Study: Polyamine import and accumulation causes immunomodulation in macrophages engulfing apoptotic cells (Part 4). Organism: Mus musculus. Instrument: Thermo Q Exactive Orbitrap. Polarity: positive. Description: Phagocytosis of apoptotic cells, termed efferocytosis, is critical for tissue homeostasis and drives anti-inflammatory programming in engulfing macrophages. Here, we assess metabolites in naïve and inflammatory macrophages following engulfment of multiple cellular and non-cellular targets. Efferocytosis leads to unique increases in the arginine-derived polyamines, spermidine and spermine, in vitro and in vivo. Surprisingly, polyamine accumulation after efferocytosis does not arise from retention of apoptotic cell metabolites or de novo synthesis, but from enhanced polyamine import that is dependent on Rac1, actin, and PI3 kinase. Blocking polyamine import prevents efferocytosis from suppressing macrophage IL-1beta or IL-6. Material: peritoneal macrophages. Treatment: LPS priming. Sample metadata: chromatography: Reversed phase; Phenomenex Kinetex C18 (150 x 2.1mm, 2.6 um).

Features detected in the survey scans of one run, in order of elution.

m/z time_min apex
365.995 1.42 4.3e4
293.075 1.42 4.2e4
187.096 1.42 3.9e4
166.086 1.43 4.9e5
116.002 1.43 4.4e5
158.003 1.43 2.9e5
143.040 1.43 2.1e5
100.051 1.43 1.6e5
120.981 1.43 1.2e5
391.283 1.43 1.0e5
138.066 1.43 9.4e4
85.040 1.43 9.0e4
192.979 1.43 7.7e4
113.024 1.43 6.0e4
82.066 1.43 5.5e4
127.544 1.43 5.2e4
158.154 1.43 5.2e4
186.018 1.43 5.0e4
118.032 1.43 4.8e4
224.011 1.43 4.0e4
139.098 1.43 3.6e4
110.522 1.44 2.6e5
159.076 1.44 5.1e4
77.999 1.44 7.8e4
99.014 1.45 1.6e5
94.546 1.45 5.4e4
109.516 1.45 4.6e4
137.096 1.45 5.2e4
97.029 1.45 5.0e4
196.017 1.46 4.6e4
114.965 1.46 4.4e4
187.107 1.46 4.3e4
120.081 1.46 2.5e5
73.066 1.46 8.1e4
108.537 1.46 5.7e4
116.037 1.47 1.8e5
100.059 1.47 6.5e4
195.138 1.47 5.2e4
142.061 1.47 4.2e4
137.082 1.47 4.2e4
130.509 1.47 4.0e4
147.076 1.47 3.7e4
114.967 1.47 3.5e4
70.013 1.48 3.5e5
101.060 1.48 1.7e5
186.131 1.48 5.7e4
211.131 1.48 4.1e4
141.051 1.48 3.9e4
218.033 1.48 1.1e5
102.038 1.48 5.4e4
180.044 1.48 5.2e4
119.014 1.48 5.1e4
124.076 1.48 4.9e4
116.524 1.48 4.8e4
86.024 1.48 4.6e4
136.087 1.48 4.5e4
118.032 1.48 4.4e4
104.046 1.49 4.9e4
102.533 1.49 1.4e5
203.139 1.49 7.7e4
130.123 1.49 3.9e4
112.062 1.49 3.9e4
104.054 1.50 4.2e4
128.082 1.51 4.3e4
165.091 1.51 3.9e4
131.090 1.51 3.5e4
97.040 1.52 1.3e5
187.133 1.52 3.9e4
112.040 1.52 1.5e5
69.071 1.52 5.2e4
91.524 1.52 4.4e4
131.930 1.52 4.1e4
104.524 1.52 3.8e4
176.972 1.53 4.7e5
148.977 1.53 2.8e5
130.966 1.53 1.6e5
153.054 1.53 4.9e4
177.957 1.53 4.8e4
159.065 1.53 4.3e4
202.143 1.53 3.6e4
177.007 1.53 3.7e5
250.147 1.53 8.4e4
253.010 1.53 6.7e4
144.138 1.53 5.6e4
189.959 1.53 5.0e4
145.086 1.53 4.1e4
79.520 1.54 3.8e4
153.127 1.54 5.3e4
99.014 1.55 1.6e5
196.016 1.56 3.7e4
178.086 1.56 4.5e4
110.522 1.57 2.5e5
85.051 1.57 5.7e4
74.024 1.57 5.5e4
123.092 1.57 4.2e4
255.943 1.57 4.0e4
139.048 1.57 4.0e4
173.023 1.57 3.7e4
114.964 1.57 3.4e4
198.010 1.57 4.0e4
